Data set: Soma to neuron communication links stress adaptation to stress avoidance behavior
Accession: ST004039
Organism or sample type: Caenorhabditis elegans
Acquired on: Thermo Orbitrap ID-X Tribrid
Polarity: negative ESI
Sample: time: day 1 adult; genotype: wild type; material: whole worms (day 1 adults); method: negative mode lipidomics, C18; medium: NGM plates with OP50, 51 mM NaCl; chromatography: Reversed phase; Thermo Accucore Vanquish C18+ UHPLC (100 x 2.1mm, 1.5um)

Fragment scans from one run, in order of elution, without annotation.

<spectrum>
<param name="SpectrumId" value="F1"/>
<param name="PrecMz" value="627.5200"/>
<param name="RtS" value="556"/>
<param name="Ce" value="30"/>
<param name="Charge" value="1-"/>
<mz_array>68.8521 75.8976 85.1931 119.6227 132.5515 303.4848 451.9970</mz_array>
<intensity_array>850 946 906 946 902 904 999</intensity_array>
</spectrum>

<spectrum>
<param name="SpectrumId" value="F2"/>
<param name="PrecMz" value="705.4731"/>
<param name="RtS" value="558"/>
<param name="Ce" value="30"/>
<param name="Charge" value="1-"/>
<mz_array>74.6138 75.4541 219.6825 351.6946</mz_array>
<intensity_array>767 999 913 773</intensity_array>
</spectrum>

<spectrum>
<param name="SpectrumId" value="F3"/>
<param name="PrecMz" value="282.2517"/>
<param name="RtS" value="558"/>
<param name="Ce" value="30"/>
<mz_array>155.9577 156.8813 237.1688 260.2020 282.2519</mz_array>
<intensity_array>70 75 73 91 999</intensity_array>
</spectrum>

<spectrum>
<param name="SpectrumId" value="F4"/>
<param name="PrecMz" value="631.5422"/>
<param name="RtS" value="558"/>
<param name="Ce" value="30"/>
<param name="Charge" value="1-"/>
<mz_array>123.3802 125.1982 165.2452 477.3796</mz_array>
<intensity_array>925 895 999 955</intensity_array>
</spectrum>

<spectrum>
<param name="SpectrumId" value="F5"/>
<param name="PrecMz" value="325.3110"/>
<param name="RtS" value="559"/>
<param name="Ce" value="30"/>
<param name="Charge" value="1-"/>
<mz_array>325.2079 325.2329 325.3112</mz_array>
<intensity_array>6 9 999</intensity_array>
</spectrum>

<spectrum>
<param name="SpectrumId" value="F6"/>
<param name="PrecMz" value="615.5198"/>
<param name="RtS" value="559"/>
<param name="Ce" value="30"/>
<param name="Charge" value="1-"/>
<mz_array>96.1339 158.8575 267.1150 457.3314</mz_array>
<intensity_array>854 739 784 999</intensity_array>
</spectrum>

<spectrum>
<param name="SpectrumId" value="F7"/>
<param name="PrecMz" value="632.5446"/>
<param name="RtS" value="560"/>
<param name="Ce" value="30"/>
<mz_array>286.6402 449.5090 531.6880</mz_array>
<intensity_array>877 999 998</intensity_array>
</spectrum>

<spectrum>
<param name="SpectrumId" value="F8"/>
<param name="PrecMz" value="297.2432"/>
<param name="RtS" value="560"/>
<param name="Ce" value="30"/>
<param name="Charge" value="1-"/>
<mz_array>56.0275 297.2426</mz_array>
<intensity_array>42 999</intensity_array>
</spectrum>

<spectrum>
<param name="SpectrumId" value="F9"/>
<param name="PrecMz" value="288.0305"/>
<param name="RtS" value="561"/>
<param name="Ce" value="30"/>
<mz_array>59.0138 185.9631 203.9727 227.9731 228.9796</mz_array>
<intensity_array>999 48 116 150 48</intensity_array>
</spectrum>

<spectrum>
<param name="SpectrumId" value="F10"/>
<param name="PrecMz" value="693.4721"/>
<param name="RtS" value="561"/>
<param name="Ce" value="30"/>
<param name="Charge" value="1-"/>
<mz_array>85.1378 113.3839 121.0305 214.1083 317.4156 335.4051</mz_array>
<intensity_array>875 917 999 830 912 868</intensity_array>
</spectrum>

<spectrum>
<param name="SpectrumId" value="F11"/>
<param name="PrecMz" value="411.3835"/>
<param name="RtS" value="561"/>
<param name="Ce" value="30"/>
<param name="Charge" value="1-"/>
<mz_array>55.6752 57.1620 115.1487 142.3339 161.4512 211.0417</mz_array>
<intensity_array>864 914 999 838 817 919</intensity_array>
</spectrum>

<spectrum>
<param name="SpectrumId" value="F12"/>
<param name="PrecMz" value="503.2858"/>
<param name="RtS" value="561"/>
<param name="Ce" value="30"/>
<mz_array>59.0139 97.0659 102.9009 103.9047 141.9708 183.1366</mz_array>
<intensity_array>999 336 263 304 293 375</intensity_array>
</spectrum>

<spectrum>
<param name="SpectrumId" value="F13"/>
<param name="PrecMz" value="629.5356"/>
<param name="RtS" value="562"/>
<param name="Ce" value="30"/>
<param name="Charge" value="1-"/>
<mz_array>75.6238 164.7813 176.3135 552.0613 556.4474 586.9661</mz_array>
<intensity_array>754 669 727 999 786 887</intensity_array>
</spectrum>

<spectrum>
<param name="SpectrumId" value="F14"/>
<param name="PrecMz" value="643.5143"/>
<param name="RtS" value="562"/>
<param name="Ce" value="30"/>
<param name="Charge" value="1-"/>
<mz_array>114.9411 120.0904 222.9488 250.2097 467.7163</mz_array>
<intensity_array>927 898 838 999 962</intensity_array>
</spectrum>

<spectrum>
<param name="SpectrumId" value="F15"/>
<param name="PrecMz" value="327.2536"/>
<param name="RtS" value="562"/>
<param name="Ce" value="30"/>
<mz_array>59.0139 99.0455 108.8542 142.1496 288.2605 327.2578</mz_array>
<intensity_array>553 164 168 192 176 999</intensity_array>
</spectrum>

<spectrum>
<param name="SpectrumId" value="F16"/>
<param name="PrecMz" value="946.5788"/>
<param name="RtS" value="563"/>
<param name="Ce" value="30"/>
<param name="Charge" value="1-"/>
<mz_array>141.0167 219.7205 812.2444</mz_array>
<intensity_array>999 77 74</intensity_array>
</spectrum>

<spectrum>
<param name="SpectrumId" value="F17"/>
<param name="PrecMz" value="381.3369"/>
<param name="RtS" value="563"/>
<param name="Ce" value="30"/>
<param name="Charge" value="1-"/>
<mz_array>77.7835 100.7846 101.4160 116.8784 267.5919 296.1218 381.3322</mz_array>
<intensity_array>135 125 138 117 119 123 999</intensity_array>
</spectrum>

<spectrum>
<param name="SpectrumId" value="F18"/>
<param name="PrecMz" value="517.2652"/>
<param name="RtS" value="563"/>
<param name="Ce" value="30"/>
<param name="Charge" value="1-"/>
<mz_array>55.1602 56.2897 59.0139 87.0086 149.8804 165.3233 222.5093</mz_array>
<intensity_array>394 416 999 562 439 476 409</intensity_array>
</spectrum>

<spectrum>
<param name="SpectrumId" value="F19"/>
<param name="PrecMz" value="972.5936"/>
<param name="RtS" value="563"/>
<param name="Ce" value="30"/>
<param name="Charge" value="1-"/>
<mz_array>141.0167 261.1003 316.9205 327.9210 696.5543</mz_array>
<intensity_array>999 202 182 207 248</intensity_array>
</spectrum>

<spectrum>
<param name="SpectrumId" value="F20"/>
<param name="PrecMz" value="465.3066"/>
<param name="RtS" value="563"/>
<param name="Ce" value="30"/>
<mz_array>57.0828 59.0139 195.0660</mz_array>
<intensity_array>335 999 519</intensity_array>
</spectrum>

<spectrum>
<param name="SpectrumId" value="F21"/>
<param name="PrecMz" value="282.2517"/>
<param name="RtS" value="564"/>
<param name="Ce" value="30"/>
<mz_array>83.0500 139.9902 186.8725 223.9300 282.2514</mz_array>
<intensity_array>71 67 69 62 999</intensity_array>
</spectrum>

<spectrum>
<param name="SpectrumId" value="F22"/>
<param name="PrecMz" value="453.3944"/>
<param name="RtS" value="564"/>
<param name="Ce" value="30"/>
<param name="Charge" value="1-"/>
<mz_array>51.9072 59.0139 92.1276 193.0988 411.3819 445.2841</mz_array>
<intensity_array>411 999 410 404 449 491</intensity_array>
</spectrum>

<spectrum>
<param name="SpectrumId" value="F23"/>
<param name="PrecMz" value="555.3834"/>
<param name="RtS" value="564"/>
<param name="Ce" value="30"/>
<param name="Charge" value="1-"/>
<mz_array>61.7098 70.1142 91.3171 103.5695 108.5543 113.3904 152.2790 173.7865 255.3996 444.8391 555.3842</mz_array>
<intensity_array>57 27 27 31 30 29 29 29 31 28 999</intensity_array>
</spectrum>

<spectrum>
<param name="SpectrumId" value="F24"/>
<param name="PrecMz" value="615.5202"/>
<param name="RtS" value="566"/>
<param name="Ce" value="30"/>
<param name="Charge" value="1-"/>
<mz_array>80.6147 101.7937 166.0571 195.8102 219.9724 239.3148</mz_array>
<intensity_array>936 972 988 975 940 999</intensity_array>
</spectrum>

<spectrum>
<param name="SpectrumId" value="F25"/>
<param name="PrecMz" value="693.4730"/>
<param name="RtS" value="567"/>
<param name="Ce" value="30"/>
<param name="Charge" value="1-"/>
<mz_array>89.1014 96.1567 113.2073 116.5021 569.7429</mz_array>
<intensity_array>723 710 708 803 999</intensity_array>
</spectrum>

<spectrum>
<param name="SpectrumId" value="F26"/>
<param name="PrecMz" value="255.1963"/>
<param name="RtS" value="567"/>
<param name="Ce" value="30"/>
<mz_array>111.0687 255.1968</mz_array>
<intensity_array>49 999</intensity_array>
</spectrum>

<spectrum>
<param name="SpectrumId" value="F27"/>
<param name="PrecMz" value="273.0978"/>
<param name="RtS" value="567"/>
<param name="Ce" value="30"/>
<mz_array>59.0138 87.0092 213.0772 227.7974 273.0999</mz_array>
<intensity_array>999 407 921 267 596</intensity_array>
</spectrum>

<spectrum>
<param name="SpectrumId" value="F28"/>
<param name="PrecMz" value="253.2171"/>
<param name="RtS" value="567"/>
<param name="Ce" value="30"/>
<mz_array>209.1545 253.2162</mz_array>
<intensity_array>620 999</intensity_array>
</spectrum>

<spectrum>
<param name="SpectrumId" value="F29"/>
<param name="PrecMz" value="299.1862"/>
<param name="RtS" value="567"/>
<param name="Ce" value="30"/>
<mz_array>50.0013 59.0139 87.0087 262.0075 299.1887</mz_array>
<intensity_array>368 501 645 451 999</intensity_array>
</spectrum>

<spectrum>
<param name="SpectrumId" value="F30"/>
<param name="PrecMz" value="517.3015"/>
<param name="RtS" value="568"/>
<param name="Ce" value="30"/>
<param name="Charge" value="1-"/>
<mz_array>59.0139 64.2949 87.0088 87.8391 157.7342 212.4291 280.8449</mz_array>
<intensity_array>999 581 572 570 622 530 551</intensity_array>
</spectrum>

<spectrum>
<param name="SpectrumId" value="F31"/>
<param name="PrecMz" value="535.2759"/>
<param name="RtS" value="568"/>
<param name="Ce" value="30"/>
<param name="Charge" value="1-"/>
<mz_array>60.4853 67.9639 114.3205</mz_array>
<intensity_array>853 835 999</intensity_array>
</spectrum>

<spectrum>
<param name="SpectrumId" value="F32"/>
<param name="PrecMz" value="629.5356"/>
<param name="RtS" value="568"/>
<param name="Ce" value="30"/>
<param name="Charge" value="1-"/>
<mz_array>125.8701 174.2910 188.2664 335.9291</mz_array>
<intensity_array>926 834 919 999</intensity_array>
</spectrum>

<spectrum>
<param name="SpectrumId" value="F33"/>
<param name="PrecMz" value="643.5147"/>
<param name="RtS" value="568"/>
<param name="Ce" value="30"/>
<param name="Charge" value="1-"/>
<mz_array>69.9790 85.2190 106.1881 111.6568</mz_array>
<intensity_array>956 999 966 985</intensity_array>
</spectrum>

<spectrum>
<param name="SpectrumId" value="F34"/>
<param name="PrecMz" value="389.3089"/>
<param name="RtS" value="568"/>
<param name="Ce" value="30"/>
<mz_array>59.0138 62.9844 70.9739 90.0195</mz_array>
<intensity_array>999 98 95 100</intensity_array>
</spectrum>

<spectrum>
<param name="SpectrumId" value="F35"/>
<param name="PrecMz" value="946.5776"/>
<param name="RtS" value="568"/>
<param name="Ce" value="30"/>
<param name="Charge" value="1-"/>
<mz_array>137.9314 141.0169 164.2379 213.1932 230.5415 245.5492</mz_array>
<intensity_array>67 999 66 57 60 72</intensity_array>
</spectrum>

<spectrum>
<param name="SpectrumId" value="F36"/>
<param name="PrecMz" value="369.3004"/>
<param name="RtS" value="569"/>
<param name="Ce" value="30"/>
<mz_array>147.9409 269.7441 300.7251 346.0315 369.3035</mz_array>
<intensity_array>160 153 169 164 999</intensity_array>
</spectrum>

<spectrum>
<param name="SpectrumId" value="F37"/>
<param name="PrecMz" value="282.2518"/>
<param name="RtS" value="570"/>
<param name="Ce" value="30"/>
<mz_array>99.1085 167.9212 223.0873 282.2520</mz_array>
<intensity_array>62 62 62 999</intensity_array>
</spectrum>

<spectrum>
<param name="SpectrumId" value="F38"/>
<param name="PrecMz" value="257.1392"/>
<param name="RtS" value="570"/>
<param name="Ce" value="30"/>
<mz_array>145.9166 149.0737 153.0923 257.1412</mz_array>
<intensity_array>415 361 518 999</intensity_array>
</spectrum>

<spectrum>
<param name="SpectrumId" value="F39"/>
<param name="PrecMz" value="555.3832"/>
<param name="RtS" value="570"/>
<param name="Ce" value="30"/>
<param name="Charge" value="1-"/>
<mz_array>69.5376 75.5656 94.7715 100.5773 108.0960 130.3793 160.6724 175.5637 434.1227 451.5575 555.3846</mz_array>
<intensity_array>242 246 282 285 266 310 266 325 273 286 999</intensity_array>
</spectrum>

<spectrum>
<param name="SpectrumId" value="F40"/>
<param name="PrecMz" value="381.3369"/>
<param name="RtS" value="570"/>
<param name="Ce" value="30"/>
<mz_array>381.3326 633.5769 887.4966</mz_array>
<intensity_array>999 204 224</intensity_array>
</spectrum>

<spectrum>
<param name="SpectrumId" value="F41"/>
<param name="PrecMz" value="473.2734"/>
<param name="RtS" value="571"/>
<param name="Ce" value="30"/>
<mz_array>59.0139 156.0417 242.9885 441.3756</mz_array>
<intensity_array>999 331 333 316</intensity_array>
</spectrum>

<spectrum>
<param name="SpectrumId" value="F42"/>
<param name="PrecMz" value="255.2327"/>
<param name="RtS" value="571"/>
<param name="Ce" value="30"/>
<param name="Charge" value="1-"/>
<mz_array>87.0085 255.2325</mz_array>
<intensity_array>6 999</intensity_array>
</spectrum>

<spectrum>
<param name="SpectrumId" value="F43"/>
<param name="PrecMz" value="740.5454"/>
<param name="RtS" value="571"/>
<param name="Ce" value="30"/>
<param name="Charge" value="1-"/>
<mz_array>152.9965 168.0429 171.0073 241.2168 251.2027 253.2171 254.2170 265.2172 267.2338 279.2331 280.2344 281.2505 288.2926 289.2979 305.2504 377.2146 469.2619 482.5125 561.4015 740.5426</mz_array>
<intensity_array>48 48 35 297 95 223 29 287 88 286 35 34 999 29 114 35 34 32 25 337</intensity_array>
</spectrum>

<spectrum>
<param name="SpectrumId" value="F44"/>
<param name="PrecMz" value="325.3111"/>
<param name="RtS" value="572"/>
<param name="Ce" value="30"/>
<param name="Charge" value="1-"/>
<mz_array>124.1317 129.8316 186.1334 225.1546 325.3139</mz_array>
<intensity_array>118 160 146 115 999</intensity_array>
</spectrum>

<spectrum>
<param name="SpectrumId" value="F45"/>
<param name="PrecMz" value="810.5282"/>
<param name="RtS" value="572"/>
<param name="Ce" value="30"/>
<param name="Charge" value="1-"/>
<mz_array>133.1561 213.8458 267.2336 269.2493 303.2326 304.2382 305.2488 349.9897 473.9410 810.5265</mz_array>
<intensity_array>67 78 203 406 999 83 105 67 68 224</intensity_array>
</spectrum>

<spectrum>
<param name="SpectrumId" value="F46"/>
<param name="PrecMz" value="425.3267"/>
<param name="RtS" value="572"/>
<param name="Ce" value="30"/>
<mz_array>242.2246 304.6840 376.3646 398.9465 425.3272</mz_array>
<intensity_array>354 383 363 384 999</intensity_array>
</spectrum>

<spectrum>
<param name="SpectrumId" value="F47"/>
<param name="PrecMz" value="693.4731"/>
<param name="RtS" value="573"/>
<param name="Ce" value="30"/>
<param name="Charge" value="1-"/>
<mz_array>102.3420 103.0416 106.9741 191.3522 259.4206 490.6946</mz_array>
<intensity_array>785 782 792 833 954 999</intensity_array>
</spectrum>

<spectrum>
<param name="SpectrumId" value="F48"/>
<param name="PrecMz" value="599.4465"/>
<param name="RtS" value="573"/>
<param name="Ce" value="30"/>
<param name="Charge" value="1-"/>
<mz_array>72.0874 146.0826 171.0575 217.7465 224.9760 277.1239 339.3273</mz_array>
<intensity_array>252 414 262 258 258 999 432</intensity_array>
</spectrum>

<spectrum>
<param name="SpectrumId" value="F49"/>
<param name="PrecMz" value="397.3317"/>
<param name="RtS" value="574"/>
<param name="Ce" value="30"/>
<mz_array>397.3315 919.0886 1716.7876</mz_array>
<intensity_array>999 598 580</intensity_array>
</spectrum>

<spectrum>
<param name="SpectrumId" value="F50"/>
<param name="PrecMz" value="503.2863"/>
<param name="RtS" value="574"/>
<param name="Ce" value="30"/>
<mz_array>59.0139 88.9234 189.8631 429.0087</mz_array>
<intensity_array>999 500 513 510</intensity_array>
</spectrum>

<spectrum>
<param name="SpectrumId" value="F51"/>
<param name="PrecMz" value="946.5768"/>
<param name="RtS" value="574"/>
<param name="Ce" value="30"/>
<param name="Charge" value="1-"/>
<mz_array>141.0168 223.2826 342.3341 345.0659 430.4424 631.0440 790.5461</mz_array>
<intensity_array>999 53 50 50 45 55 73</intensity_array>
</spectrum>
